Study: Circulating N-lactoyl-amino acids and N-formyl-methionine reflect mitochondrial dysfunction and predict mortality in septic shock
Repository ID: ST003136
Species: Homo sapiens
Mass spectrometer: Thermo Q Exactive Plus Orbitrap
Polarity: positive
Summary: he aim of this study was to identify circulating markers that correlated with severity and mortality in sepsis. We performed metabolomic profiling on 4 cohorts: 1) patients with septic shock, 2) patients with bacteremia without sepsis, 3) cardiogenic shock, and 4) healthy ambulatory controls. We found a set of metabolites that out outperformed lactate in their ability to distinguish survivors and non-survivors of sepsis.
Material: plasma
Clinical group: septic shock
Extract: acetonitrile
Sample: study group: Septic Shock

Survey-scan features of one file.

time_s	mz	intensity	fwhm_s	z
193	136.048	1.9e6	9	-
193	248.164	1.4e6	6	1
194	114.062	4.6e6	8	-
194	114.061	2.0e6	8	-
194	332.243	1.4e6	15	-
195	227.125	8.8e7	9	1
195	114.062	6.2e6	8	1
195	228.122	1.9e6	9	1
198	114.066	8.0e8	12	1
198	115.069	3.6e7	12	1
198	115.063	8.9e6	12	1
200	114.068	1.1e7	5	1
200	166.072	9.4e6	7	1
200	114.070	5.1e6	7	1
205	115.050	2.0e6	10	1
206	260.185	1.9e6	10	1
206	247.092	1.9e6	9	1
207	100.112	1.5e6	5	1
208	251.102	1.2e6	11	1
213	181.053	3.8e6	10	1
213	126.066	1.6e6	8	1
216	101.060	2.5e6	7	1
216	119.070	1.4e6	9	1
216	137.081	1.4e6	9	1
217	285.219	4.5e6	5	2
220	150.091	2.0e8	5	1
220	168.102	1.7e8	5	1
220	547.304	3.1e6	6	1
220	414.300	2.8e6	6	1
220	432.310	1.4e6	6	1
221	713.066	4.0e6	20	1
221	711.069	3.3e6	22	1
221	243.134	2.7e6	6	1
221	717.060	1.7e6	25	1
221	709.072	1.7e6	20	1
221	446.053	1.4e6	15	-
222	304.212	2.6e6	8	1
223	338.050	2.6e6	22	-
223	340.047	2.1e6	22	-
223	265.118	1.9e6	5	1
223	336.053	1.3e6	23	-
223	444.056	1.2e6	15	-
223	74.096	1.2e6	7	-
226	172.097	3.3e6	5	1
226	126.091	2.2e6	5	-
226	262.031	1.5e6	5	1
227	301.118	1.6e6	14	1
228	466.316	6.1e7	7	1
228	255.226	3.5e7	7	1
228	448.305	2.5e7	7	1
228	430.295	2.4e7	6	1
228	483.342	1.5e7	7	1
228	412.284	9.4e6	7	1
228	258.081	1.6e6	6	-
229	488.298	3.3e6	6	1
229	524.369	1.3e6	5	1
230	124.087	2.2e6	8	1
230	146.027	1.6e6	6	1
232	246.170	1.2e6	10	1
233	271.074	1.6e6	6	1
233	137.046	1.3e6	10	1
236	168.102	2.8e7	6	1
238	150.091	2.9e7	9	1
238	263.102	5.3e6	6	1
239	87.055	1.5e6	4	1
240	118.123	7.7e6	6	1
244	249.061	1.4e6	7	1
244	159.092	1.2e6	6	1
245	205.097	2.5e7	7	1
245	188.070	1.9e7	7	1
245	227.079	2.6e6	7	1
245	243.053	2.0e6	6	1
246	103.054	4.9e6	5	-
246	175.071	3.0e6	8	1
247	166.086	1.3e8	7	1
247	120.081	6.8e7	7	1
247	259.049	4.5e6	6	1
247	231.074	3.2e6	7	1
247	118.065	1.6e6	7	1
247	149.060	1.3e6	7	1
247	131.049	1.3e6	7	1
249	235.173	3.0e7	7	1
249	209.092	1.2e7	7	1
249	192.065	2.8e6	7	1
249	851.004	2.3e6	7	1
249	143.081	2.0e6	13	-
249	192.105	1.3e6	7	1
250	232.154	4.1e6	6	1
250	118.086	1.4e6	35	-
251	86.096	1.9e6	4	-
254	86.096	1.4e7	8	1
254	942.939	2.5e6	8	1
256	132.102	7.1e7	7	1
256	908.955	1.8e7	6	1
256	263.102	2.7e6	6	1
256	143.081	2.1e6	6	-
256	358.206	1.2e6	5	1
257	188.066	1.0e7	6	1
257	86.427	2.7e6	7	-
257	314.180	2.2e6	6	1
258	794.888	1.3e8	7	1
258	777.861	5.6e7	7	1
258	88.319	7.3e6	5	-
258	212.103	4.8e6	7	1
258	88.318	1.9e6	7	-
258	88.430	1.3e6	6	-
259	835.913	6.9e6	6	1
259	594.233	4.7e6	7	1
260	253.128	2.5e6	6	1
260	270.154	2.1e6	6	1
261	536.180	1.6e7	9	1
263	220.118	1.7e7	5	1
263	133.061	1.2e7	6	1
263	143.081	2.4e6	40	-
263	242.100	2.1e6	6	1
263	558.162	1.4e6	7	1
264	209.102	3.8e6	5	1
264	202.118	2.2e6	9	1
264	246.108	1.7e6	6	1
264	231.084	1.5e6	5	1
266	84.081	3.0e6	10	1
266	118.086	1.3e6	13	-
267	130.086	1.8e7	6	1
267	104.107	7.6e6	4	-
267	288.101	2.1e6	6	1
269	348.103	1.4e7	6	1
269	148.097	8.6e6	6	1
269	86.096	7.8e6	7	1
269	799.842	1.2e6	26	1
269	102.091	1.1e6	7	1
271	244.079	3.2e6	7	1
272	139.050	1.1e8	7	1
272	86.060	4.0e6	5	1
272	121.040	2.6e6	7	1
272	146.081	1.6e6	5	1
272	175.057	1.3e6	7	-
273	150.058	4.2e7	6	1
273	104.107	3.4e7	11	1
273	221.157	2.7e7	5	1
273	133.032	1.3e7	6	1
273	104.053	4.8e6	6	1
273	158.117	4.0e6	5	1
273	218.138	4.0e6	5	1
273	926.911	2.5e6	6	1
275	558.162	2.6e6	6	1
275	246.094	2.3e6	4	-
277	257.147	1.5e7	12	1
278	140.068	2.0e7	11	1
278	221.186	7.0e6	9	1
278	156.042	2.0e6	12	-
279	118.086	1.3e9	9	1
279	235.165	2.8e8	7	1
279	119.089	7.3e7	9	1
279	261.181	4.1e7	8	1
279	352.244	1.2e7	5	1
279	536.180	6.2e6	13	1
279	469.322	2.5e6	5	-
279	491.304	2.2e6	6	1
279	236.162	2.1e6	7	-
279	287.196	1.7e6	7	1
279	378.259	1.6e6	6	-
280	144.102	7.1e7	11	1
280	145.105	4.8e6	11	1
282	118.079	1.8e6	7	-
282	118.094	1.4e6	8	-
284	202.155	1.3e6	7	-
285	176.139	1.1e7	9	1
285	156.077	1.7e6	13	-
288	182.081	4.9e7	7	1
288	165.054	1.1e7	7	1
288	136.076	9.5e6	7	1
288	123.044	3.4e6	7	1
288	411.049	2.1e6	7	1
288	134.117	1.6e6	7	-
288	119.049	1.5e6	7	1
288	147.044	1.5e6	7	1
288	105.110	1.3e6	6	-
289	255.134	1.3e6	6	1
289	160.037	1.2e6	4	1
289	119.083	1.1e6	8	-
290	138.055	1.0e8	6	1
291	72.081	6.9e6	4	1
291	180.049	2.1e6	14	-
291	148.097	1.5e6	4	1
291	119.016	1.2e6	7	-
292	72.081	8.9e6	5	1
293	160.097	3.3e7	7	1
293	218.150	1.2e6	7	1
295	126.022	2.1e7	7	1
295	196.072	2.9e6	6	1
295	148.004	2.2e6	9	1
295	158.067	1.2e6	11	1
296	259.086	1.5e7	6	1
297	104.071	8.9e6	6	1
297	119.090	4.1e6	6	-
297	169.986	1.8e6	11	-
298	85.028	2.4e6	4	1
299	204.123	2.0e8	7	1
299	207.142	7.4e7	7	1
299	254.150	1.2e6	5	-
301	137.071	2.9e7	9	1
301	229.154	1.1e7	6	1
301	70.065	1.1e7	5	1
301	246.095	4.3e6	5	1
301	116.066	3.7e6	5	-
301	160.034	2.0e6	5	-
301	252.115	2.0e6	5	-
301	226.105	1.7e6	6	-
302	130.086	1.6e7	9	1
302	140.068	1.3e7	6	1
302	233.063	1.6e6	8	1
304	116.071	6.1e8	9	1
304	117.074	3.5e7	9	1
304	119.089	2.8e6	9	-
305	205.068	9.4e7	7	1
305	304.082	3.9e6	6	1
305	241.154	1.8e6	7	1
306	244.079	3.1e6	14	-
306	648.335	2.3e6	6	1
306	250.099	1.5e6	14	-
306	271.092	1.4e6	6	-
306	643.379	1.1e6	6	1
308	203.052	6.3e7	15	1
308	209.073	2.8e7	14	-
308	231.054	7.8e6	6	1
308	246.090	7.7e6	7	-
308	139.050	3.1e6	6	-
308	319.107	2.1e6	6	1
308	271.047	2.0e6	6	-
308	208.069	1.7e6	14	-
308	249.065	1.5e6	6	-
309	282.119	1.2e7	7	1
309	198.087	6.5e6	6	1
309	316.107	4.0e6	6	1
309	248.149	3.8e6	6	1
309	147.047	3.7e6	6	1
309	182.081	3.5e6	12	-
309	164.074	2.6e6	6	1
310	141.066	4.6e6	6	1
310	143.081	2.7e6	19	-
310	157.061	2.4e6	13	1
310	204.117	2.2e6	7	-
310	123.055	1.2e6	6	-
310	133.061	1.2e6	5	-
311	247.092	5.2e6	7	1
311	198.097	4.8e6	8	1
311	180.086	2.6e6	8	1
311	312.111	1.8e6	5	1
311	186.107	1.2e6	8	-
312	315.082	1.1e7	7	1
312	104.071	6.7e6	3	1
315	286.119	1.4e6	6	-
316	271.092	4.3e6	6	1
316	263.074	3.2e6	6	1
316	353.084	1.5e6	5	1
317	134.081	5.6e6	6	1
317	269.124	1.2e6	6	-
318	426.212	4.5e6	7	1
318	169.035	2.1e6	5	-
318	267.120	1.8e6	5	1
318	233.063	1.3e6	5	-
319	122.081	7.8e7	5	1
319	131.118	6.4e6	10	1
319	114.091	2.5e6	10	1
320	90.055	1.4e6	5	-
322	219.026	8.8e6	5	1
322	555.053	8.5e6	5	1
323	160.901	1.4e6	9	-
324	181.037	5.7e6	14	1
324	137.943	2.1e6	4	1
325	156.042	1.0e7	11	1
325	122.924	1.3e6	4	-
326	94.930	2.6e7	6	-
326	140.936	1.3e6	5	-
326	136.934	1.1e6	8	-
328	316.920	2.0e6	9	1
328	274.852	1.9e6	13	1
328	218.943	1.6e6	14	1
328	330.818	1.3e6	15	-
329	136.940	2.3e8	13	1
329	234.917	1.0e8	10	1
329	332.894	8.3e7	8	1
329	176.875	6.6e7	15	1
329	430.871	1.4e7	7	1
329	528.848	1.2e7	7	1
329	290.883	1.1e7	10	1
329	626.824	8.1e6	6	1
329	372.829	6.3e6	9	1
329	470.806	2.9e6	8	1
329	192.906	2.7e6	12	-
329	336.889	2.4e6	9	1
329	119.925	2.2e6	12	-
329	122.924	2.0e6	10	1
329	666.759	1.9e6	7	1
329	238.913	1.8e6	9	1
329	724.801	1.8e6	6	1
329	568.782	1.6e6	7	1
329	318.878	1.5e6	8	1
329	334.873	1.4e6	10	-
329	764.736	1.3e6	6	1
329	628.802	1.2e6	8	1
329	180.871	1.1e6	15	-
331	132.065	2.3e6	5	1
331	557.874	1.4e6	6	1
331	560.884	1.3e6	6	-
331	658.861	1.2e6	5	-
332	168.977	3.8e7	6	-
332	165.967	3.5e7	6	1
332	364.930	7.0e6	7	1
332	266.954	6.9e6	6	1
332	263.944	6.6e6	6	1
332	361.920	6.5e6	7	1
332	170.975	5.9e6	6	-
332	393.957	2.2e6	6	-
332	462.907	1.6e6	7	-
332	459.897	1.5e6	7	1
332	322.920	1.3e6	6	-
332	396.967	1.1e6	6	-
332	390.947	1.1e6	6	-
333	93.065	1.4e7	7	-
333	90.055	1.1e7	7	1
333	295.980	2.9e6	6	-
333	298.990	1.5e6	6	-
333	292.970	1.3e6	6	-
335	173.051	8.6e6	5	1
335	135.096	5.3e6	6	1
335	170.033	4.5e6	5	-
335	96.928	4.4e6	15	-
335	211.007	4.2e6	5	-
335	132.077	3.0e6	6	1
335	207.988	2.4e6	5	-
336	137.944	3.3e6	9	-
338	209.125	9.9e7	5	1
338	200.068	3.5e7	8	1
338	140.995	5.9e6	5	1
338	143.081	2.8e6	29	-
338	203.087	1.4e6	8	-
338	118.086	1.3e6	5	-
338	118.061	1.2e6	6	-
339	171.169	4.0e8	5	1
339	162.112	1.8e8	5	1
339	165.131	6.4e6	5	1
339	170.163	4.3e6	5	-
339	341.330	2.1e6	5	-
339	195.977	2.0e6	5	-
339	74.060	1.6e6	5	-
339	172.166	1.5e6	5	-
340	120.066	1.1e7	6	-
340	102.055	2.3e6	6	-
342	144.927	1.5e7	3	-
342	129.066	2.9e6	6	-
342	300.946	2.2e6	3	-
342	218.943	2.2e6	4	-
342	78.956	2.1e6	5	-
342	180.003	1.6e6	6	-
343	193.151	3.5e7	5	1
343	284.972	2.2e7	7	1
343	184.094	1.7e7	5	1
343	202.969	1.0e7	6	-
343	120.966	8.9e6	5	-
343	164.029	7.4e6	5	-
343	366.975	7.1e6	7	1
343	275.154	5.4e6	6	-
343	242.962	4.2e6	5	-
343	153.158	4.0e6	6	-
343	266.097	2.7e6	6	-
343	125.021	2.1e6	5	-
343	104.988	1.9e6	17	-
343	246.032	1.5e6	5	-
343	291.127	1.4e6	5	-
343	137.029	1.1e6	7	-
343	357.157	1.1e6	3	-
344	191.114	4.9e6	6	1
344	448.978	4.4e6	9	1
344	173.030	2.4e6	5	-
344	328.035	2.2e6	5	-
344	530.981	2.2e6	9	1
344	612.984	1.2e6	10	-
345	175.140	4.3e6	7	1
345	172.980	1.4e6	36	-
346	120.003	2.3e7	7	1
346	284.009	1.8e7	7	1
346	122.010	9.8e6	6	-
346	286.016	7.7e6	6	1
346	448.015	5.0e6	7	1
346	530.018	4.4e6	7	1
346	366.012	3.7e6	7	1
346	202.006	2.9e6	7	-
346	612.021	2.7e6	7	1
346	307.970	2.6e6	7	-
346	353.005	2.3e6	34	-
346	532.024	2.2e6	6	1
346	450.021	2.2e6	7	-
346	241.998	2.0e6	7	-
346	368.019	1.8e6	6	-
346	694.024	1.6e6	7	1
346	90.977	1.6e6	37	-
346	553.979	1.6e6	6	-
346	389.973	1.4e6	7	-
346	575.494	1.3e6	6	1
